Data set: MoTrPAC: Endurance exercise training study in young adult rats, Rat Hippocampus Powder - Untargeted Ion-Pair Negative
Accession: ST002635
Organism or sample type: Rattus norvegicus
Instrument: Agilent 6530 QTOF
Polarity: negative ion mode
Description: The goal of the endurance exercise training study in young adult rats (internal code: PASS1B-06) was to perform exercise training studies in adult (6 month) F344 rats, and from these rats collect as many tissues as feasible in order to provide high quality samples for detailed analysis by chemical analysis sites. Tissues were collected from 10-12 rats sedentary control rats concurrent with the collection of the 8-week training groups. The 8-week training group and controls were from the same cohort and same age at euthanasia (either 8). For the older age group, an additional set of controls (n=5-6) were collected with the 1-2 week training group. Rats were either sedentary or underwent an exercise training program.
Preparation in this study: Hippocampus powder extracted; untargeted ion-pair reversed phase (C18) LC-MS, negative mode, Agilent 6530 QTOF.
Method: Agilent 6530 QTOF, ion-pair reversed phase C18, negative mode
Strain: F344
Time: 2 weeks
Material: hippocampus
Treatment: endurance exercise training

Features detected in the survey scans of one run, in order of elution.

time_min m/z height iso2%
13.38 756.045 1.6e3 -
13.38 927.059 1.6e3 -
13.38 706.047 1.6e3 -
13.38 915.048 1.4e3 -
13.38 527.022 1.4e3 -
13.38 945.059 1.3e3 -
13.38 473.007 1.3e3 -
13.38 852.041 1.2e3 -
13.38 602.031 1.2e3 -
13.38 812.034 1.2e3 -
13.39 687.037 3.1e3 -
13.39 619.025 2.7e3 -
13.39 615.030 2.5e3 -
13.39 629.029 2.4e3 -
13.39 571.018 1.8e3 -
13.39 700.030 1.8e3 -
13.39 844.047 1.4e3 -
13.39 838.055 1.3e3 -
13.39 776.055 1.3e3 -
13.39 800.050 1.3e3 -
13.39 828.040 1.2e3 -
13.39 509.021 1.2e3 -
13.41 657.038 2.9e3 -
13.41 737.044 2.8e3 -
13.41 613.028 2.3e3 -
13.41 625.035 2.2e3 -
13.41 704.038 1.7e3 -
13.41 734.044 1.7e3 -
13.41 921.064 1.7e3 -
13.41 513.995 1.7e3 -
13.41 730.043 1.5e3 -
13.41 449.151 1.4e3 -
13.41 648.045 1.4e3 -
13.43 693.040 3.5e3 -
13.43 871.046 1.8e3 -
13.43 923.056 1.5e3 -
13.43 549.022 1.5e3 -
13.43 836.045 1.4e3 -
13.43 931.053 1.3e3 -
13.43 575.037 1.3e3 -
13.43 961.065 1.2e3 -
13.44 759.043 3.4e3 -
13.44 633.034 2.9e3 -
13.44 458.240 2.8e3 -
13.44 643.034 2.8e3 -
13.44 705.038 2.8e3 -
13.44 875.051 2.1e3 -
13.44 750.049 1.9e3 -
13.44 642.032 1.8e3 -
13.44 710.043 1.6e3 -
13.44 628.033 1.5e3 -
13.44 943.063 1.3e3 -
13.44 402.298 1.3e3 -
13.44 888.058 1.3e3 -
13.44 513.020 1.2e3 -
13.46 775.046 3.3e3 -
13.46 717.038 2.7e3 -
13.46 855.049 2.7e3 -
13.46 809.039 2.5e3 -
13.46 861.055 2.4e3 -
13.46 617.025 2.2e3 -
13.46 577.024 1.9e3 -
13.46 115.921 1.8e3 -
13.46 537.013 1.6e3 -
13.46 730.055 1.6e3 -
13.46 929.054 1.5e3 -
13.46 565.036 1.5e3 -
13.46 909.051 1.5e3 -
13.46 955.061 1.4e3 -
13.46 846.047 1.4e3 -
13.46 830.057 1.4e3 -
13.46 495.012 1.2e3 -
13.48 316.921 3.5e3 -
13.48 791.045 3.4e3 -
13.48 555.353 3.4e3 -
13.48 755.041 3.3e3 -
13.48 651.030 3.0e3 -
13.48 631.026 2.6e3 106
13.48 825.044 2.5e3 -
13.48 726.042 2.1e3 -
13.48 899.062 2.0e3 -
13.48 583.028 1.9e3 -
13.48 848.054 1.9e3 -
13.48 889.054 1.8e3 -
13.48 919.056 1.7e3 -
13.48 812.063 1.5e3 -
13.48 931.073 1.5e3 -
13.48 658.030 1.4e3 -
13.48 780.041 1.4e3 -
13.48 598.024 1.3e3 -
13.48 632.037 1.2e3 -
13.49 665.035 3.4e3 74
13.49 599.021 2.9e3 -
13.49 663.030 2.7e3 -
13.49 647.034 2.5e3 -
13.49 869.060 2.5e3 -
13.49 627.032 2.4e3 -
13.49 754.039 1.8e3 -
13.49 897.063 1.8e3 -
13.49 690.040 1.7e3 -
13.49 854.050 1.7e3 -
13.49 756.058 1.6e3 -
13.49 626.033 1.5e3 -
13.49 804.050 1.5e3 -
13.51 757.041 3.5e3 -
13.51 695.033 3.3e3 -
13.51 795.045 3.0e3 -
13.51 683.036 3.0e3 -
13.51 691.036 3.0e3 -
13.51 681.028 2.9e3 -
13.51 723.039 2.9e3 -
13.51 713.029 2.9e3 -
13.51 679.036 2.8e3 -
13.51 703.040 2.8e3 -
13.51 671.039 2.7e3 -
13.51 623.027 2.5e3 -
13.51 865.056 2.5e3 -
13.51 885.053 2.4e3 -
13.51 609.024 2.2e3 -
13.51 873.058 2.2e3 -
13.51 605.020 2.2e3 -
13.51 611.024 2.0e3 -
13.51 913.055 1.8e3 -
13.51 911.060 1.7e3 -
13.51 596.008 1.6e3 -
13.51 798.062 1.5e3 -
13.51 654.039 1.5e3 -
13.51 515.013 1.5e3 -
13.51 874.049 1.4e3 -
13.51 557.007 1.4e3 -
13.51 636.031 1.3e3 -
13.51 503.016 1.3e3 -
13.51 872.064 1.3e3 -
13.51 553.016 1.2e3 -
13.51 965.055 1.2e3 -
13.51 963.063 1.2e3 -
13.53 745.036 3.4e3 -
13.53 697.037 3.3e3 -
13.53 677.034 3.2e3 -
13.53 765.044 3.0e3 -
13.53 833.052 2.9e3 -
13.53 827.046 2.8e3 -
13.53 637.032 2.8e3 -
13.53 737.039 2.8e3 -
13.53 655.032 2.8e3 -
13.53 771.050 2.8e3 -
13.53 881.060 2.5e3 -
13.53 849.055 2.5e3 -
13.53 673.032 2.5e3 -
13.53 895.060 1.9e3 -
13.53 674.044 1.8e3 -
13.53 585.024 1.8e3 -
13.53 897.050 1.8e3 -
13.53 923.068 1.7e3 -
13.53 630.033 1.7e3 -
13.53 702.037 1.7e3 -
13.53 573.023 1.7e3 -
13.53 929.071 1.6e3 -
13.53 652.035 1.5e3 -
13.53 620.025 1.5e3 -
13.53 937.059 1.4e3 -
13.53 616.029 1.2e3 -
13.54 741.042 3.4e3 -
13.54 743.041 3.4e3 -
13.54 811.046 3.0e3 -
13.54 845.054 2.6e3 -
13.54 839.057 2.6e3 -
13.54 837.056 2.4e3 -
13.54 732.048 1.9e3 -
13.54 887.060 1.8e3 -
13.54 917.057 1.7e3 -
13.54 925.061 1.6e3 -
13.54 100.934 1.4e3 -
13.54 939.067 1.3e3 -
13.56 739.042 3.2e3 -
13.56 823.049 3.0e3 -
13.56 835.053 2.8e3 -
13.56 877.056 2.0e3 -
13.56 688.046 1.7e3 -
13.56 554.009 1.7e3 -
13.56 915.064 1.7e3 -
13.56 670.031 1.7e3 -
13.56 890.065 1.3e3 -
13.58 447.134 5.3e3 -
13.58 701.031 3.5e3 -
13.58 787.047 3.3e3 -
13.58 767.044 3.0e3 -
13.58 689.040 2.8e3 -
13.58 843.054 2.6e3 -
13.58 760.040 2.4e3 -
13.58 593.024 2.3e3 -
13.58 863.060 2.2e3 -
13.58 734.054 2.2e3 -
13.58 905.066 2.0e3 -
13.58 730.040 1.9e3 -
13.58 597.022 1.9e3 -
13.58 764.051 1.9e3 -
13.58 736.047 1.8e3 -
13.58 724.043 1.7e3 -
13.58 903.059 1.5e3 -
13.58 896.055 1.4e3 -
13.58 947.070 1.3e3 -
13.59 715.037 3.8e3 -
13.59 725.037 3.6e3 -
13.59 809.045 3.5e3 -
13.59 707.035 3.5e3 -
13.59 747.041 3.4e3 -
13.59 699.033 3.4e3 -
13.59 659.038 3.2e3 -
13.59 709.035 3.2e3 -
13.59 815.053 3.1e3 -
13.59 793.046 3.1e3 -
13.59 759.036 3.0e3 -
13.59 851.052 3.0e3 -
13.59 799.049 2.9e3 -
13.59 803.049 2.9e3 -
13.59 819.048 2.8e3 -
13.59 635.030 2.5e3 -
13.59 883.059 2.5e3 -
13.59 847.058 2.4e3 -
13.59 649.030 2.4e3 -
13.59 647.037 2.4e3 -
13.59 702.047 2.1e3 -
13.59 875.065 2.0e3 -
13.59 901.060 1.9e3 -
13.59 814.061 1.9e3 -
13.59 510.130 1.4e3 -
13.59 912.071 1.4e3 -
13.59 909.070 1.4e3 -
13.59 617.086 1.3e3 -
13.59 541.015 1.3e3 -
13.61 711.038 3.2e3 96
13.61 797.047 3.2e3 -
13.61 783.051 3.1e3 92
13.61 805.048 3.0e3 -
13.61 769.042 2.8e3 -
13.61 449.150 2.3e3 -
13.61 857.061 2.1e3 -
13.61 774.053 2.1e3 -
13.61 692.042 2.1e3 -
13.61 879.065 2.0e3 -
13.61 891.054 2.0e3 -
13.61 889.063 1.8e3 -
13.61 664.031 1.7e3 -
13.61 866.064 1.5e3 -
13.61 941.054 1.4e3 -
13.61 642.042 1.4e3 -
13.61 888.070 1.3e3 -
13.63 733.038 3.7e3 -
13.63 675.033 3.2e3 -
13.63 735.043 3.1e3 -
13.63 731.038 3.0e3 -
13.63 821.052 2.9e3 -
13.63 841.048 2.8e3 -
13.63 742.045 2.4e3 -
13.63 855.064 2.2e3 -
13.63 871.067 2.2e3 -
13.63 740.048 2.1e3 -
13.63 603.015 1.9e3 -
13.63 738.049 1.8e3 -
13.63 589.015 1.6e3 -
13.63 561.021 1.4e3 -
13.64 779.046 4.0e3 -
13.64 789.048 3.8e3 -
13.64 445.199 3.5e3 -
13.64 761.045 3.3e3 -
13.64 719.037 3.1e3 -
13.64 781.043 2.8e3 -
13.64 829.051 2.8e3 -
13.64 853.049 2.8e3 -
13.64 776.057 2.0e3 -
13.64 746.038 2.0e3 -
13.64 907.063 1.9e3 -
13.64 646.030 1.9e3 -
13.64 758.044 1.8e3 -
13.64 587.016 1.8e3 -
13.64 662.042 1.8e3 -
13.64 605.020 1.8e3 -
13.64 615.022 1.7e3 -
13.64 612.026 1.5e3 -
13.64 674.037 1.5e3 -
13.66 773.047 3.5e3 -
13.66 807.051 3.1e3 -
13.66 813.054 3.0e3 -
13.66 771.046 2.8e3 -
13.66 659.030 2.3e3 -
13.66 625.026 2.2e3 -
13.66 834.056 2.1e3 -
13.66 856.053 2.0e3 -
13.66 893.057 1.9e3 -
13.66 824.061 1.8e3 -
13.66 862.066 1.8e3 -
13.66 704.049 1.7e3 -
13.66 901.072 1.7e3 -
13.66 850.074 1.7e3 -
13.66 770.057 1.7e3 -
13.66 672.033 1.6e3 -
13.66 585.016 1.6e3 -
13.66 680.037 1.5e3 -
13.66 911.054 1.5e3 -
13.66 941.071 1.3e3 -
13.68 359.184 3.9e3 -
13.68 727.035 3.5e3 93
13.68 751.038 3.4e3 82
13.68 749.045 3.2e3 -
13.68 853.062 2.6e3 -
13.68 869.073 2.4e3 -
13.68 621.021 2.3e3 -
13.68 772.054 2.3e3 -
13.68 859.058 2.1e3 -
13.68 658.047 2.0e3 -
13.68 718.044 2.0e3 -
13.68 788.046 1.8e3 -
13.68 818.051 1.8e3 -
13.68 710.036 1.8e3 -
13.68 700.044 1.7e3 -
13.68 430.291 1.7e3 -
13.68 913.066 1.6e3 -
13.68 872.056 1.6e3 -
13.68 698.047 1.5e3 -
13.68 886.055 1.4e3 -
13.68 898.063 1.3e3 -
13.68 932.070 1.3e3 -
13.68 900.078 1.2e3 -
13.69 362.159 5.8e3 -
13.69 1081.719 5.3e3 -
13.69 777.043 3.3e3 -
13.69 867.057 2.7e3 -
13.69 825.051 2.4e3 -
13.69 756.049 2.3e3 -
13.69 865.070 2.3e3 -
13.69 790.051 2.3e3 -
13.69 828.055 2.3e3 -
13.69 796.052 1.9e3 -
13.69 708.052 1.7e3 -
13.69 690.045 1.6e3 -
13.69 684.040 1.6e3 -
13.69 874.071 1.6e3 -
13.69 894.075 1.5e3 -
13.69 878.061 1.4e3 -
13.69 892.073 1.4e3 -
13.69 660.047 1.3e3 -
13.69 650.021 1.2e3 -
13.71 669.027 3.1e3 -
13.71 444.162 2.5e3 -
13.71 780.054 2.1e3 -
13.71 794.054 2.1e3 -
13.71 804.057 2.1e3 -
13.71 744.044 2.1e3 -
13.71 810.054 2.0e3 -
13.71 766.053 2.0e3 -
13.71 776.048 2.0e3 -
13.71 836.062 1.9e3 -
13.71 832.069 1.7e3 -
13.71 599.010 1.7e3 -
13.71 820.062 1.7e3 -
13.71 880.064 1.6e3 -
13.71 876.066 1.6e3 -
13.71 917.070 1.4e3 -
13.71 945.074 1.2e3 -
13.73 763.039 3.0e3 -
13.73 801.047 3.0e3 -
13.73 953.046 2.6e3 -
13.73 699.025 2.4e3 -
13.73 647.030 2.3e3 -
13.73 856.064 2.1e3 -
13.73 855.053 2.1e3 -
13.73 826.043 1.9e3 -
13.73 806.054 1.8e3 -
13.73 899.064 1.8e3 -
13.73 569.015 1.7e3 -
13.73 732.049 1.7e3 -
13.73 852.060 1.6e3 -
13.73 893.065 1.6e3 -
13.74 687.022 2.8e3 -
13.74 800.056 2.1e3 -
13.74 814.050 2.0e3 -
13.74 858.058 1.9e3 -
13.74 846.062 1.6e3 -
13.74 720.035 1.5e3 -
13.74 886.070 1.5e3 -
13.76 757.526 3.8e3 -
13.76 778.042 2.2e3 -
13.76 649.019 2.1e3 -
13.76 661.022 2.1e3 -
13.76 768.062 1.9e3 -
13.76 838.059 1.8e3 -
13.76 724.034 1.7e3 -
13.76 925.062 1.6e3 -
13.76 864.065 1.6e3 -
13.76 902.075 1.3e3 -
13.76 904.068 1.3e3 -
13.78 525.344 4.4e3 -
13.78 761.041 3.3e3 -
13.78 693.028 2.6e3 -
13.78 796.497 2.6e3 -
13.78 995.659 2.4e3 -
13.78 786.053 2.3e3 -
13.78 804.527 2.3e3 -
13.78 782.480 2.2e3 -
